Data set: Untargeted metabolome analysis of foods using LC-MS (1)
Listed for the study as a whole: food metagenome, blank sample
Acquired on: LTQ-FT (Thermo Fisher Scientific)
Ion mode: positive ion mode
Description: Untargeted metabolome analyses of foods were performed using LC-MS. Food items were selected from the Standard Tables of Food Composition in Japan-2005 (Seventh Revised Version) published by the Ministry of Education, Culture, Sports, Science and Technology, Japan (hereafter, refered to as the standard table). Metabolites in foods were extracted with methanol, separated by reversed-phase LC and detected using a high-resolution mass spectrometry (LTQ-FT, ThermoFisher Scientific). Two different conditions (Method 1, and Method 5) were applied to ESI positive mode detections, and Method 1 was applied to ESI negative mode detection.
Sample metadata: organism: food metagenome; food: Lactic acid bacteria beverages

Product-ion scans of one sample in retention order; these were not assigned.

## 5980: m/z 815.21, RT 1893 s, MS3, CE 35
369.2089	100
557.5496	74
622.3578	373
630.9349	367
631.5368	315
686.4733	116
724.3997	90
733.0406	80
735.5581	199
741.4964	92
750.8848	139
751.5339	86
759.5638	188
792.4445	114
797.6840	999
798.6885	86
801.2656	93
806.1697	939

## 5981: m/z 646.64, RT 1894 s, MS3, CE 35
531.2928	31
567.2824	138
573.3353	211
579.3013	999
579.9360	45
585.2487	696
585.9445	34
586.9401	36
596.5590	36
603.7293	28
618.6445	127
619.3068	67
622.7222	61
626.2265	47
628.5668	352
631.3015	53
634.5555	228
635.2463	28

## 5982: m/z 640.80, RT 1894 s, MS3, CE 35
541.5883	86
551.3336	85
557.0800	157
557.8657	94
561.0597	609
567.1110	341
567.7426	248
573.2603	999
574.3189	180
579.5484	791
590.8052	224
608.6833	249
612.9930	144
616.7902	216
618.9098	116
622.7410	234
624.9704	64
628.6467	718

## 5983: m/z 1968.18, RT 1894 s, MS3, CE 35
1852.7646	207
1866.5598	233
1879.0996	130
1888.4219	123
1891.0564	206
1906.9883	101
1909.7268	170
1916.2454	127
1923.4832	548
1928.8347	125
1929.6318	999
1930.8528	344
1937.3557	179
1946.7627	502
1951.9255	193
1954.2156	117
1961.0208	494
1962.7671	687

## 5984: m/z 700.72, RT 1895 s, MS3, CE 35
557.0604	115
567.5504	194
616.6011	110
618.7601	600
621.2853	171
627.2496	336
628.7988	748
629.5025	163
630.9481	140
633.3618	615
634.6051	194
639.2505	999
647.2297	119
666.6153	265
672.3643	120
682.9008	155
686.1290	214
688.8394	960

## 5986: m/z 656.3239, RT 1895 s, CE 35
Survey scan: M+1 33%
227.1393	35
324.2601	35
340.2479	49
393.2684	29
411.3011	135
455.1956	52
472.2847	250
496.3170	71
506.3167	171
524.3196	999
569.4312	48
621.3116	28
638.4102	64
639.3527	173

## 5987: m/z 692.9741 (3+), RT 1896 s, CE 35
449.2967	135
637.5811	93
643.5899	102
681.2563	803
750.7421	90
815.1208	999
854.9984	100
914.2972	559
955.6133	107
964.7122	642
1876.5892	142
1920.1737	270
1947.5104	98
1953.7712	143
1978.6432	96
1984.0985	117
1991.6356	415
1994.2528	116

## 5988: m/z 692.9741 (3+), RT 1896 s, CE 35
449.2661	167
637.6236	131
672.8398	102
681.4093	999
814.9540	530
815.6978	487
855.2076	114
914.2842	580
915.2176	119
964.7527	647
965.5927	92
1957.0961	146
1969.5131	153
1981.2278	271
1987.4679	143
1992.5822	143
1994.8065	114
1999.3871	370

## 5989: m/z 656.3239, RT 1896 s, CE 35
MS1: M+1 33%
411.3821	81
412.1587	69
472.2645	166
473.3986	130
496.7382	45
497.4607	59
506.4028	52
507.2648	88
524.3465	491
525.4271	999
570.2822	43
597.1132	34
622.2776	41
630.6473	35
638.5079	39
639.4066	123
640.5065	199
643.3344	81

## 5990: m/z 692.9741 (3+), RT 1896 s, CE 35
449.3090	100
637.5674	95
681.3867	999
682.2025	98
751.1741	144
815.2237	782
816.2303	163
855.3067	206
914.0240	297
914.7026	260
915.3621	134
964.8154	601
965.7891	135
1919.8401	202
1964.5548	121
1965.9045	264
1986.3300	108
1991.4323	304

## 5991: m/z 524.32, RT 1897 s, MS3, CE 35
227.1313	37
312.2202	69
324.2224	108
340.3487	135
365.0869	21
393.2349	121
409.3650	64
411.2930	52
427.1746	60
437.2539	68
478.2913	27
480.4514	35
494.3410	56
496.2781	120
506.3349	999

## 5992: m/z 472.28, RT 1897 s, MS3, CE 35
132.9746	23
199.2658	57
227.0000	493
227.6778	23
229.1902	31
246.1369	297
340.1776	999
357.2969	56
358.1623	44
436.6975	30
454.7816	77
455.3970	702

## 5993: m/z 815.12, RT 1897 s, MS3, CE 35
415.2094	88
551.4703	119
579.2805	150
613.5453	136
622.5071	105
630.9223	291
677.9585	218
686.3181	224
741.5126	106
779.7510	87
783.3935	119
784.4705	150
789.3793	377
797.4525	132
798.0966	878
800.9424	142
806.2365	999
806.8788	238

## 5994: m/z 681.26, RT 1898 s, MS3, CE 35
316.3787	278
413.0263	190
507.2530	112
523.3147	373
574.4956	122
576.5391	303
577.5576	97
588.6491	170
595.1390	163
615.3405	484
617.1711	157
632.5367	303
637.4654	110
638.4498	418
650.2150	244
653.8922	113
669.4604	999
672.4021	196

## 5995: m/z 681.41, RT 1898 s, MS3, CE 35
360.2914	172
369.3756	320
413.2571	430
524.1285	252
545.8710	116
558.8005	372
577.2178	159
595.3095	130
613.5565	562
622.8547	999
630.9490	241
631.5710	133
637.3541	205
638.1268	105
646.3714	291
650.3589	243
651.5307	107
667.0545	176

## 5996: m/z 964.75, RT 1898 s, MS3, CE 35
515.3214	249
644.0000	443
781.1232	486
804.3022	200
814.9778	326
852.1805	673
859.7877	312
865.7819	619
891.6017	210
911.3654	249
925.0236	761
933.9138	455
941.7020	195
942.5565	241
947.1209	999
951.1809	281
955.7679	538
956.4348	500

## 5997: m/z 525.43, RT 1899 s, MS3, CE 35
298.3477	45
312.3984	50
324.3887	75
325.1959	88
341.2684	104
392.2194	31
393.4540	64
394.1965	50
409.3265	37
410.4811	75
411.4349	36
412.3792	43
428.3895	53
438.4041	125
479.2911	34
495.3232	66
497.4756	246
507.4066	999

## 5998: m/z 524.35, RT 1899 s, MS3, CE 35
227.0752	152
243.1701	46
305.9877	47
312.1828	41
324.0077	223
340.3692	133
365.1128	49
392.4608	75
393.3652	112
427.5416	54
436.9352	92
437.6100	116
438.5170	40
476.2131	58
488.5026	102
494.6778	361
496.2614	468
506.3588	999

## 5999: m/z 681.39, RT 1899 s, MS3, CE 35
233.1728	182
248.0767	168
316.1764	574
413.2342	566
466.0217	166
552.5312	624
573.1472	422
587.2686	214
595.5829	616
613.9719	238
620.7084	369
631.6985	436
643.0644	211
644.5129	470
650.0298	999
651.5518	308
661.5349	252
665.5123	587

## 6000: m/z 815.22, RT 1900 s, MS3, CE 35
466.1843	100
551.3566	207
622.0901	112
622.9197	71
631.1171	687
631.7772	224
635.1738	145
648.8478	67
677.2978	162
678.0853	132
686.4833	378
735.3044	163
741.5823	269
785.1195	204
797.6234	911
801.0002	257
805.8340	366
806.6686	999

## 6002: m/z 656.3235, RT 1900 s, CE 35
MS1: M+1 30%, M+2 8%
340.2272	44
411.2376	186
412.3030	56
455.2802	35
472.3156	318
473.3895	163
496.3823	60
497.4579	44
506.3411	121
507.3604	143
524.3187	999
525.3563	787
569.3796	43
570.4811	38
638.5181	95
639.4062	189
640.3301	142
645.0577	37

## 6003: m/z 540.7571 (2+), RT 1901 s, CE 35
263.2022	24
378.8156	153
417.9132	800
432.9244	999
441.8635	51
450.9250	53
459.8662	100
513.8141	30
514.4789	21
522.7649	684
523.4681	77
527.3244	25
531.7970	534
532.5375	34
602.3594	22
756.5043	32

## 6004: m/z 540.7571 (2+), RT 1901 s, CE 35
378.9649	157
417.9700	653
418.8555	25
433.0005	999
433.8640	37
441.8964	58
451.1911	39
459.9841	56
492.2502	21
513.8160	31
523.0134	668
531.9407	760
532.9048	20
756.3691	22

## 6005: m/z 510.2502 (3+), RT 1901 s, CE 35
166.0460	43
225.1555	55
380.2391	55
440.3275	57
449.4430	57
483.0249	85
485.3885	376
498.5132	202
500.4749	93
501.1116	49
533.9178	50
542.3406	141
673.6095	999
682.6013	549
770.5126	187
771.6243	62
793.5273	95
794.5472	45

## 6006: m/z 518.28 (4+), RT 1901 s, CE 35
508.7475	71
579.2255	136
585.2673	148
609.0715	126
628.8436	74
634.6093	115
640.5489	382
641.1977	77
646.6733	999
868.3542	63
877.0467	66
1921.0051	79
1932.1735	456
1947.8551	63
1965.0953	130
1975.8256	83
1995.8943	137
1999.3661	466

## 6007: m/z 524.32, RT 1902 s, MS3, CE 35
227.0541	49
278.1142	23
294.1839	26
322.2969	30
324.4924	104
340.2407	50
365.2875	24
391.4496	66
393.1260	146
409.3137	76
427.0656	56
437.3149	123
488.5967	21
494.4629	45
496.2799	88
506.3207	999
507.1362	33

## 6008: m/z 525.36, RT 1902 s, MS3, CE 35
226.9921	77
324.2256	80
325.2386	92
340.1591	29
341.2833	75
366.0842	26
376.1967	27
393.3129	44
394.1599	109
410.3688	62
412.2198	69
428.3848	73
438.2498	72
479.4952	33
480.3674	31
481.4131	32
497.3604	175
507.3936	999

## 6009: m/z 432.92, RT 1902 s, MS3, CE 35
263.1680	654
264.1881	50
292.8256	30
301.6169	46
306.9115	22
334.3420	21
335.2609	21
336.3393	28
350.3215	91
352.2224	30
359.3527	252
375.2698	313
400.6413	29
401.8642	36
409.9168	69
415.3028	25
423.9363	999

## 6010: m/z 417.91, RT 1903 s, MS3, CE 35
263.2214	999
264.2475	76
277.7708	32
287.2848	23
321.7544	85
335.3489	169
344.2313	251
344.8958	46
351.3866	30
360.3408	478
361.1085	20
370.2326	20
382.3443	22
394.9201	176
395.5331	24
400.3277	33
409.0627	388

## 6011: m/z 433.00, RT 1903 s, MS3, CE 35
247.3434	34
263.1949	643
264.1089	117
321.3246	36
334.2404	42
352.2380	32
353.2715	41
359.3562	218
359.9848	75
375.3023	293
375.9651	95
382.4798	34
400.8741	70
402.5679	62
409.9451	110
418.1454	43
423.9832	999
424.9377	52

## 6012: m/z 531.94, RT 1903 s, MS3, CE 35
378.9079	105
417.9233	619
423.7556	34
432.9123	999
441.8035	33
450.8311	45
504.9719	22
522.9583	48

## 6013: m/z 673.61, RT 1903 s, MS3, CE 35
377.3141	231
476.2753	114
513.0015	102
530.5496	124
562.4460	199
568.4548	999
576.2756	540
577.1370	127
602.6215	101
609.7128	244
616.9565	216
617.9653	123
624.6620	166
650.7759	319
656.5589	131
659.4860	710
664.3243	464
665.0237	839

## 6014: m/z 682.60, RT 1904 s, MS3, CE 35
503.4197	46
539.8925	69
552.8386	43
568.2558	159
568.9253	135
573.6230	137
577.4548	440
578.0591	86
605.0054	59
610.7124	83
612.2601	72
660.0451	92
665.4742	71
667.3967	69
668.5980	233
670.3351	46
673.6607	999
674.5998	56

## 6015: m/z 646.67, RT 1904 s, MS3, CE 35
557.1138	22
567.4778	276
570.0770	85
573.3965	93
579.4061	999
580.8165	35
585.4899	735
590.8674	55
594.9278	43
609.1887	134
618.3683	23
628.6497	63
630.1249	24
631.8543	57
634.8742	540
637.8580	48
644.0355	77

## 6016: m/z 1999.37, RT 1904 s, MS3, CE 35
1839.0684	180
1909.3245	254
1924.7573	184
1936.4458	124
1939.0225	318
1946.6350	127
1948.6316	151
1949.6755	421
1951.9265	999
1958.1580	201
1958.9128	138
1964.1614	128
1975.0752	219
1982.9001	352
1984.3923	309
1986.6443	126
1990.6697	420
1992.1267	490

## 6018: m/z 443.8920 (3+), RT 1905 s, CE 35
297.1225	59
345.4704	44
365.2329	51
379.1269	79
385.1356	91
388.3361	78
394.5145	71
417.3258	76
474.0814	165
483.3156	68
508.5862	262
517.5453	250
577.1282	140
582.1373	639
583.0406	40
591.1075	999
592.0165	42
599.7471	60

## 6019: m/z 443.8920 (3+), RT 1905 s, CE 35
297.1068	66
365.3398	49
379.0426	74
384.8792	63
388.3979	126
428.3650	50
474.0716	154
483.5168	118
508.3939	222
509.2178	115
517.3660	168
518.0775	128
577.0068	70
581.9443	430
582.6202	340
591.1317	999
591.9661	141
599.7474	50

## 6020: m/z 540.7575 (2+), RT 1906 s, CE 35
378.8624	146
417.9146	611
432.9150	999
441.9119	62
451.0011	37
459.8117	77
513.8423	27
522.8009	465
523.4583	97
528.4184	36
531.9660	519
756.3764	35

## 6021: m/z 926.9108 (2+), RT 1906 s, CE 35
668.5048	163
755.3598	155
781.2903	207
803.5190	231
825.6585	194
836.6235	680
845.2801	357
868.3829	417
877.5646	340
882.2236	158
903.9171	240
1097.7742	128
1399.7386	275
1801.4252	675
1814.1554	191
1819.4298	145
1826.7585	999
1847.7703	117

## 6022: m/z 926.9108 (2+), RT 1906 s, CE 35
274.0645	102
292.1591	236
454.1774	147
555.0165	152
635.6468	324
657.4579	133
700.2354	128
781.3126	419
893.6054	160
905.3925	999
909.0223	117
947.9102	113
1108.4323	708
1270.2491	360
1399.5107	777
1561.5010	374
1731.2892	121
1791.6062	103

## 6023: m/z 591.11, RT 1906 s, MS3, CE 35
235.2708	27
474.1205	45
508.7516	29
517.6000	28
534.3874	50
559.8695	32
568.0159	41
568.9396	35
573.2003	24
573.9380	21
577.0604	341
582.0414	999

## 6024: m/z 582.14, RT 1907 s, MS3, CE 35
235.2080	100
348.2888	74
403.4897	143
417.3287	227
460.0621	286
464.9049	113
474.0964	999
474.9435	73
477.5966	69
525.3900	494
526.0563	103
559.8215	198
560.4637	168
564.3153	512
565.3630	113
568.0923	832
569.0640	121
573.2942	496

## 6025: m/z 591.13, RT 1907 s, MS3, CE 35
235.1766	25
473.7784	50
517.5322	38
526.6327	21
534.4551	29
542.9448	26
560.0441	56
567.9901	30
568.6784	32
573.4344	22
576.8745	155
577.5054	65
582.1590	999
583.1112	40

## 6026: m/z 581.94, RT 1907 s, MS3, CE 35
235.1409	78
409.5685	100
417.5464	256
445.8568	77
451.9650	159
460.0200	231
473.9951	724
508.6865	202
511.4720	95
513.3643	78
525.6065	335
559.9638	305
560.8046	178
564.3867	287
568.0707	999
568.9766	101
572.8409	245
573.5079	191

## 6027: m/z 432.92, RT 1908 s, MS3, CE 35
234.1273	22
263.1633	588
292.8835	23
318.3534	52
326.9879	35
334.0485	25
350.4677	143
353.2838	28
359.4916	130
375.2887	253
375.8957	82
386.3297	22
409.8113	146
415.2075	84
423.8848	999
424.8797	163

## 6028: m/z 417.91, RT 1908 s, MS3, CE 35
216.1741	31
217.0732	40
263.1129	999
264.2329	77
272.6900	25
286.8604	26
305.2436	29
321.3738	76
322.1328	43
335.2026	145
344.2225	681
344.9264	145
360.1423	571
360.8223	137
394.9105	254
400.0495	91
408.8650	178
409.5418	85

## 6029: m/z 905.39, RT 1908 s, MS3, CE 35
439.9420	193
454.3715	100
699.3771	205
753.3754	134
770.4460	382
788.6613	999
797.2144	82
852.6927	212
887.2453	104

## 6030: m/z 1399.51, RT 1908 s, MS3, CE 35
995.6566	999

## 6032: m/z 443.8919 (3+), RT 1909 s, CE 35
150.0428	41
297.2202	55
365.2934	48
379.0417	67
385.0627	67
388.4938	97
394.4770	52
417.2728	44
428.2514	44
474.0576	160
483.4986	117
508.6021	280
517.5042	272
576.8955	61
577.5322	45
582.1086	708
591.0912	999
599.5849	37

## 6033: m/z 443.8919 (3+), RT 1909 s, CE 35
297.2106	40
365.2112	40
379.1428	53
385.0357	72
388.8953	62
394.5094	76
417.3227	49
428.0947	38
474.0990	138
483.3068	78
508.5569	252
509.4469	38
517.5892	216
577.2476	96
582.1755	723
583.0018	72
591.1185	999
591.9684	96

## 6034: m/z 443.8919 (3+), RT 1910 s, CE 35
379.0511	84
385.0494	54
388.3000	107
389.0034	54
394.4353	98
417.4312	58
428.2375	64
473.9812	120
483.5572	122
508.3716	198
509.0981	134
517.5751	271
576.8761	57
582.1882	586
583.0816	81
591.1358	999
592.0276	157
600.1224	53

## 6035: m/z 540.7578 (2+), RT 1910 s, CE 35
378.7421	130
417.9528	580
423.9092	25
432.9151	999
441.6772	77
442.3641	25
450.9158	68
459.9619	32
513.8939	22
522.8600	646
531.8430	649

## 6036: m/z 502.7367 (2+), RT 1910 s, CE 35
368.3171	93
377.2678	53
379.8769	267
394.7388	221
395.3435	57
403.8756	80
412.8211	715
413.4669	78
421.7746	365
422.4502	39
449.2758	50
475.9979	33
484.7811	546
493.8285	999
494.4565	84
788.5632	32
824.3972	42
842.4619	51

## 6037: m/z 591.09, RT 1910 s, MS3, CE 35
473.8391	41
474.5300	32
508.7100	37
517.7331	24
559.9793	29
568.0030	43
577.0986	268
582.1039	999

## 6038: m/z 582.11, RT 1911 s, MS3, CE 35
235.2265	125
402.9973	122
417.4495	254
457.2609	40
460.2454	149
469.3996	38
473.8640	330
474.6506	48
500.4123	43
508.8046	198
511.4828	66
525.4296	290
550.9542	49
559.9374	100
564.3770	299
565.2211	42
568.1512	999
573.3399	123

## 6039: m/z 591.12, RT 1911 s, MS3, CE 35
417.3043	24
450.7897	22
464.9625	24
508.9761	23
534.4916	21
560.0190	45
567.8556	53
568.6334	44
571.5186	22
573.3997	21
574.0287	26
576.8744	232
577.6179	99
582.1163	999
583.1030	22

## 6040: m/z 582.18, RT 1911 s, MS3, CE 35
235.0647	109
403.7955	88
417.6102	247
460.0993	93
473.9847	588
508.8174	168
512.0956	57
513.4645	63
525.4832	425
533.5109	166
552.0284	102
559.3398	141
560.7341	93
564.5331	167
568.1215	999
569.0059	74
573.2151	241
574.2328	161

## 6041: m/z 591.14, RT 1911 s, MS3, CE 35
235.2006	21
417.3524	25
473.9484	21
517.8048	29
520.8736	23
522.7323	39
534.5870	27
559.8700	32
568.6776	21
573.5900	55
577.0992	262
582.1176	999
583.0129	42

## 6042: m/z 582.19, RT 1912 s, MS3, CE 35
235.1574	199
417.3641	301
460.1121	218
465.2822	138
473.8082	999
474.5170	525
482.3935	170
508.5067	371
525.5268	415
526.5670	161
559.2932	105
560.1429	251
564.3425	315
565.4644	118
568.1541	984
568.9601	110
572.9188	299
573.8016	210

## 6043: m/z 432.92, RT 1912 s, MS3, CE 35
263.2148	435
302.2035	52
350.2814	92
359.3405	105
359.9894	57
375.3258	175
409.8791	28
415.5179	58
423.9786	999
